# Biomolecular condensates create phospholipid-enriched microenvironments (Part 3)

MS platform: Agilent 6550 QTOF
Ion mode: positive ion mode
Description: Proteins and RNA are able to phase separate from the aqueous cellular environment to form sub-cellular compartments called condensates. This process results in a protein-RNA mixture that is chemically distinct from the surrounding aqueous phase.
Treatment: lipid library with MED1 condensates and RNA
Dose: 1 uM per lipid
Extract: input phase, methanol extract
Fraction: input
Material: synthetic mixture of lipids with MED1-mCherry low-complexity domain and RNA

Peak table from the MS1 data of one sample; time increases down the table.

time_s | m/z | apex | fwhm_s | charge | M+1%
1615 | 179.144 | 1.2e4 | 83 | - | -
1616 | 229.174 | 1.1e4 | 12 | - | -
1617 | 203.141 | 2.6e4 | 83 | - | -
1617 | 195.138 | 1.9e4 | 83 | - | -
1617 | 280.164 | 1.6e4 | 83 | - | -
1617 | 163.112 | 1.2e4 | 83 | - | -
1618 | 249.216 | 3.8e4 | 8 | - | -
1618 | 370.252 | 3.7e4 | 8 | - | -
1618 | 219.168 | 3.4e4 | 8 | - | -
1618 | 141.086 | 3.4e4 | 8 | - | -
1618 | 261.103 | 3.1e4 | 8 | - | -
1618 | 285.165 | 2.9e4 | 8 | - | -
1618 | 322.233 | 2.6e4 | 8 | - | -
1618 | 138.086 | 2.4e4 | 8 | - | -
1618 | 331.096 | 2.3e4 | 8 | - | -
1618 | 333.162 | 2.2e4 | 8 | - | -
1618 | 191.101 | 2.1e4 | 8 | - | -
1618 | 175.105 | 1.7e4 | 8 | - | -
1618 | 287.230 | 1.5e4 | 8 | - | -
1618 | 223.118 | 1.5e4 | 8 | - | -
1618 | 242.170 | 1.4e4 | 8 | - | -
1618 | 201.083 | 1.3e4 | 8 | - | -
1618 | 256.185 | 1.3e4 | 8 | - | -
1618 | 281.169 | 1.2e4 | 8 | - | -
1618 | 111.076 | 1.2e4 | 8 | - | -
1618 | 264.237 | 1.1e4 | 8 | - | -
1618 | 247.088 | 1.1e4 | 8 | - | -
1618 | 228.227 | 1.0e4 | 8 | - | -
1618 | 229.083 | 1.0e4 | 8 | - | -
1618 | 386.249 | 9.5e3 | 8 | - | -
1619 | 328.207 | 3.0e4 | 8 | - | -
1619 | 137.055 | 2.7e4 | 8 | - | -
1619 | 205.154 | 2.3e4 | 8 | - | -
1619 | 255.153 | 2.3e4 | 8 | - | -
1619 | 163.070 | 2.2e4 | 8 | - | -
1619 | 199.164 | 1.8e4 | 8 | - | -
1619 | 132.061 | 1.7e4 | 8 | - | -
1619 | 201.107 | 1.5e4 | 8 | - | -
1619 | 289.243 | 1.5e4 | 8 | - | -
1619 | 181.117 | 1.5e4 | 8 | - | -
1619 | 253.172 | 1.4e4 | 8 | - | -
1619 | 261.216 | 1.3e4 | 8 | - | -
1619 | 270.170 | 1.3e4 | 8 | - | -
1622 | 269.169 | 3.6e4 | 8 | - | -
1622 | 327.202 | 3.2e4 | 8 | - | -
1622 | 316.078 | 3.2e4 | 8 | - | -
1622 | 323.130 | 2.9e4 | 8 | - | -
1622 | 241.211 | 2.1e4 | 8 | - | -
1622 | 255.227 | 2.0e4 | 8 | - | -
1622 | 344.110 | 2.0e4 | 8 | - | -
1622 | 95.081 | 1.9e4 | 8 | - | -
1622 | 211.093 | 1.7e4 | 8 | - | -
1622 | 261.236 | 1.5e4 | 8 | - | -
1622 | 273.215 | 1.4e4 | 8 | - | -
1622 | 340.210 | 1.4e4 | 8 | - | -
1622 | 179.101 | 1.2e4 | 8 | - | -
1622 | 254.142 | 1.1e4 | 8 | - | -
1622 | 249.141 | 1.1e4 | 8 | - | -
1622 | 143.076 | 1.0e4 | 8 | - | -
1622 | 281.243 | 1.0e4 | 8 | - | -
1622 | 109.060 | 9.7e3 | 8 | - | -
1623 | 270.144 | 9.9e3 | 17 | - | -
1625 | 217.122 | 1.3e4 | 83 | - | -
1625 | 210.157 | 9.6e3 | 6 | - | -
1625 | 241.180 | 8.7e3 | 16 | - | -
1626 | 95.086 | 2.0e4 | 83 | - | -
1626 | 167.107 | 1.3e4 | 83 | - | -
1626 | 121.064 | 1.1e4 | 8 | - | -
1627 | 306.131 | 2.3e4 | 83 | - | -
1629 | 223.126 | 1.6e4 | 24 | - | -
1629 | 283.267 | 1.2e4 | 6 | - | -
1629 | 177.057 | 1.0e4 | 17 | - | -
1631 | 109.102 | 1.6e4 | 83 | - | -
1633 | 275.257 | 1.1e4 | 19 | - | -
1633 | 327.079 | 9.0e3 | 7 | - | -
1633 | 191.143 | 8.6e3 | 6 | - | -
1634 | 261.222 | 1.4e4 | 83 | - | -
1634 | 283.264 | 1.3e4 | 5 | - | -
1634 | 253.246 | 1.1e4 | 6 | - | -
1634 | 122.097 | 1.0e4 | 4 | - | -
1635 | 189.089 | 2.9e4 | 83 | - | -
1635 | 247.095 | 1.3e4 | 83 | - | -
1636 | 282.245 | 1.6e4 | 83 | - | -
1637 | 205.160 | 2.4e4 | 83 | - | -
1637 | 171.139 | 1.9e4 | 83 | - | -
1637 | 213.113 | 1.7e4 | 83 | - | -
1637 | 185.154 | 1.5e4 | 83 | - | -
1637 | 275.237 | 1.3e4 | 19 | - | -
1637 | 233.155 | 1.2e4 | 26 | - | -
1637 | 281.250 | 1.2e4 | 31 | - | -
1637 | 211.205 | 9.7e3 | 20 | - | -
1640 | 316.084 | 3.2e4 | 83 | - | -
1640 | 153.092 | 2.0e4 | 83 | - | -
1640 | 236.098 | 1.7e4 | 83 | - | -
1640 | 102.092 | 1.2e4 | 68 | - | -
1640 | 261.186 | 1.0e4 | 30 | - | -
1640 | 241.146 | 9.8e3 | 18 | - | -
1640 | 121.064 | 9.4e3 | 8 | - | -
1641 | 223.098 | 9.8e3 | 24 | - | -
1643 | 122.097 | 1.1e4 | 11 | - | -
1643 | 170.090 | 9.4e3 | 11 | - | -
1645 | 219.104 | 2.0e4 | 12 | - | -
1645 | 127.076 | 2.0e4 | 83 | - | -
1645 | 132.067 | 1.8e4 | 83 | - | -
1645 | 253.178 | 1.6e4 | 83 | - | -
1645 | 173.089 | 1.3e4 | 83 | - | -
1645 | 177.128 | 1.1e4 | 11 | - | -
1645 | 232.155 | 1.1e4 | 11 | - | -
1645 | 210.157 | 9.3e3 | 14 | - | -
1648 | 143.081 | 1.1e4 | 29 | - | -
1648 | 159.104 | 1.0e4 | 11 | - | -
1648 | 190.108 | 9.7e3 | 17 | - | -
1648 | 215.164 | 9.7e3 | 12 | - | -
1648 | 270.144 | 9.6e3 | 10 | - | -
1649 | 137.097 | 9.9e3 | 12 | - | -
1650 | 227.129 | 1.4e4 | 27 | - | -
1651 | 99.045 | 1.1e4 | 12 | - | -
1654 | 265.247 | 3.2e4 | 17 | - | -
1654 | 345.065 | 2.2e4 | 17 | - | -
1654 | 195.132 | 1.7e4 | 17 | - | -
1654 | 171.096 | 1.7e4 | 17 | - | -
1654 | 331.049 | 1.6e4 | 17 | - | -
1654 | 155.101 | 1.6e4 | 17 | - | -
1654 | 287.230 | 1.5e4 | 17 | - | -
1654 | 211.199 | 1.0e4 | 9 | - | -
1655 | 204.109 | 3.2e4 | 17 | - | -
1655 | 46.060 | 1.9e4 | 17 | - | -
1655 | 181.153 | 1.2e4 | 17 | - | -
1655 | 163.106 | 1.1e4 | 17 | - | -
1655 | 233.149 | 1.0e4 | 9 | - | -
1656 | 370.253 | 3.1e4 | 17 | - | -
1656 | 306.125 | 2.4e4 | 17 | - | -
1656 | 187.091 | 2.2e4 | 17 | - | -
1656 | 95.081 | 1.9e4 | 17 | - | -
1656 | 256.185 | 1.3e4 | 17 | - | -
1656 | 195.169 | 1.2e4 | 17 | - | -
1656 | 217.116 | 1.1e4 | 17 | - | -
1658 | 314.097 | 1.2e4 | 77 | - | -
1659 | 141.086 | 3.7e4 | 17 | - | -
1659 | 327.202 | 3.2e4 | 17 | - | -
1659 | 163.034 | 3.1e4 | 17 | - | -
1659 | 162.094 | 2.9e4 | 17 | - | -
1659 | 241.211 | 2.3e4 | 17 | - | -
1659 | 205.081 | 2.2e4 | 17 | - | -
1659 | 255.227 | 2.2e4 | 17 | - | -
1659 | 179.065 | 1.6e4 | 17 | - | -
1659 | 175.106 | 1.6e4 | 17 | - | -
1659 | 123.075 | 1.3e4 | 17 | - | -
1659 | 179.137 | 1.3e4 | 17 | - | -
1659 | 201.107 | 1.3e4 | 17 | - | -
1659 | 179.101 | 1.2e4 | 17 | - | -
1659 | 386.250 | 1.1e4 | 8 | - | -
1659 | 228.227 | 9.9e3 | 17 | - | -
1660 | 352.234 | 1.2e4 | 16 | - | -
1661 | 255.153 | 2.2e4 | 17 | - | -
1661 | 181.117 | 1.5e4 | 17 | - | -
1661 | 247.200 | 1.3e4 | 17 | - | -
1661 | 242.170 | 1.3e4 | 17 | - | -
1661 | 281.169 | 1.3e4 | 17 | - | -
1661 | 102.086 | 1.2e4 | 17 | - | -
1661 | 229.083 | 1.2e4 | 9 | - | -
1661 | 121.046 | 1.1e4 | 17 | - | -
1661 | 279.224 | 1.0e4 | 9 | - | -
1662 | 249.179 | 3.8e4 | 17 | - | -
1662 | 107.044 | 3.0e4 | 17 | - | -
1662 | 227.195 | 2.7e4 | 17 | - | -
1662 | 138.086 | 2.4e4 | 17 | - | -
1662 | 183.096 | 2.2e4 | 17 | - | -
1662 | 247.125 | 1.9e4 | 17 | - | -
1662 | 185.148 | 1.4e4 | 17 | - | -
1662 | 251.123 | 1.2e4 | 17 | - | -
1662 | 275.159 | 1.2e4 | 17 | - | -
1662 | 245.184 | 1.2e4 | 17 | - | -
1662 | 111.076 | 1.1e4 | 17 | - | -
1662 | 267.225 | 1.0e4 | 17 | - | -
1662 | 250.108 | 1.0e4 | 12 | - | -
1662 | 133.045 | 9.2e3 | 11 | - | -
1663 | 109.065 | 1.1e4 | 30 | - | -
1664 | 232.156 | 1.2e4 | 57 | - | -
1664 | 275.257 | 1.2e4 | 20 | - | -
1664 | 267.231 | 1.0e4 | 15 | - | -
1665 | 261.103 | 3.3e4 | 17 | - | -
1665 | 227.154 | 2.9e4 | 17 | - | -
1665 | 189.082 | 2.8e4 | 17 | - | -
1665 | 323.180 | 2.3e4 | 17 | - | -
1665 | 322.232 | 2.3e4 | 17 | - | -
1665 | 210.188 | 2.1e4 | 17 | - | -
1665 | 347.178 | 2.1e4 | 17 | - | -
1665 | 420.328 | 2.0e4 | 17 | - | -
1665 | 213.180 | 2.0e4 | 17 | - | -
1665 | 270.201 | 1.6e4 | 17 | - | -
1665 | 109.096 | 1.4e4 | 17 | - | -
1665 | 109.060 | 1.2e4 | 17 | - | -
1665 | 449.289 | 1.1e4 | 74 | - | -
1665 | 352.228 | 1.1e4 | 14 | - | -
1665 | 281.243 | 1.0e4 | 17 | - | -
1665 | 247.163 | 9.9e3 | 12 | - | -
1665 | 253.240 | 9.4e3 | 16 | - | -
1666 | 133.051 | 1.2e4 | 16 | - | -
1666 | 384.261 | 1.0e4 | 12 | - | -
1666 | 270.144 | 9.2e3 | 13 | - | -
1667 | 181.044 | 2.5e4 | 17 | - | -
1667 | 205.153 | 2.3e4 | 17 | - | -
1667 | 303.195 | 1.9e4 | 17 | - | -
1667 | 310.120 | 1.8e4 | 17 | - | -
1667 | 253.172 | 1.4e4 | 17 | - | -
1667 | 173.083 | 1.3e4 | 17 | - | -
1667 | 229.174 | 1.1e4 | 11 | - | -
1668 | 229.089 | 1.2e4 | 42 | - | -
1668 | 281.211 | 9.6e3 | 8 | - | -
1669 | 102.092 | 1.2e4 | 15 | - | -
1669 | 177.058 | 9.6e3 | 9 | - | -
1669 | 261.186 | 9.6e3 | 14 | - | -
1669 | 281.249 | 9.3e3 | 15 | - | -
1669 | 386.255 | 8.9e3 | 7 | - | -
1671 | 251.129 | 1.2e4 | 57 | - | -
1671 | 303.269 | 9.2e3 | 15 | - | -
1671 | 159.104 | 9.1e3 | 9 | - | -
1672 | 121.064 | 1.1e4 | 26 | - | -
1673 | 219.104 | 1.9e4 | 12 | - | -
1676 | 199.097 | 9.2e3 | 24 | - | -
1678 | 143.107 | 1.1e4 | 30 | - | -
1678 | 133.051 | 1.1e4 | 13 | - | -
1678 | 281.250 | 1.0e4 | 11 | - | -
1680 | 215.164 | 9.9e3 | 19 | - | -
1681 | 211.206 | 1.1e4 | 29 | - | -
1681 | 233.155 | 1.1e4 | 9 | - | -
1681 | 267.231 | 1.1e4 | 16 | - | -
1681 | 269.210 | 9.9e3 | 10 | - | -
1681 | 253.247 | 9.2e3 | 8 | - | -
1683 | 223.125 | 1.6e4 | 63 | - | -
1683 | 228.233 | 1.1e4 | 17 | - | -
1683 | 197.119 | 1.1e4 | 20 | - | -
1683 | 281.211 | 9.0e3 | 9 | - | -
1684 | 265.215 | 1.3e4 | 63 | - | -
1685 | 264.244 | 1.1e4 | 36 | - | -
1688 | 261.222 | 1.3e4 | 56 | - | -
1688 | 111.081 | 1.1e4 | 32 | - | -
1689 | 386.254 | 9.3e3 | 14 | - | -
1691 | 292.199 | 1.3e4 | 79 | - | -
1693 | 233.155 | 9.8e3 | 8 | - | -
1693 | 177.057 | 9.7e3 | 28 | - | -
1693 | 159.104 | 9.1e3 | 7 | - | -
1694 | 261.186 | 9.5e3 | 15 | - | -
1698 | 122.097 | 1.2e4 | 12 | - | -
1698 | 386.255 | 9.5e3 | 6 | - | -
1698 | 449.291 | 9.4e3 | 11 | - | -
1699 | 219.104 | 1.9e4 | 40 | - | -
1699 | 291.231 | 1.4e4 | 21 | - | -
1699 | 190.107 | 1.1e4 | 10 | - | -
1699 | 269.209 | 9.9e3 | 13 | - | -
1701 | 210.157 | 9.2e3 | 8 | - | -
1704 | 199.097 | 9.4e3 | 9 | - | -
1706 | 283.265 | 1.2e4 | 38 | - | -
1706 | 159.103 | 1.1e4 | 12 | - | -
1706 | 143.107 | 1.1e4 | 10 | - | -
1707 | 167.107 | 1.3e4 | 63 | - | -
1708 | 275.237 | 1.2e4 | 32 | - | -
1708 | 229.180 | 1.1e4 | 63 | - | -
1708 | 241.146 | 1.0e4 | 10 | - | -
1708 | 250.114 | 9.6e3 | 9 | - | -
1709 | 313.148 | 9.7e3 | 9 | - | -
1711 | 281.250 | 9.6e3 | 9 | - | -
1713 | 283.263 | 1.1e4 | 6 | - | -
1713 | 229.089 | 1.1e4 | 22 | - | -
1714 | 449.290 | 1.0e4 | 23 | - | -
1714 | 270.144 | 1.0e4 | 12 | - | -
1722 | 211.205 | 9.9e3 | 25 | - | -
1724 | 339.224 | 9.6e3 | 9 | - | -
1726 | 229.180 | 1.1e4 | 13 | - | -
1728 | 275.166 | 1.2e4 | 79 | - | -
1730 | 159.103 | 1.0e4 | 12 | - | -
1731 | 190.108 | 9.7e3 | 10 | - | -
1731 | 133.051 | 9.3e3 | 17 | - | -
1732 | 247.170 | 9.5e3 | 8 | - | -
1734 | 232.156 | 1.2e4 | 13 | - | -
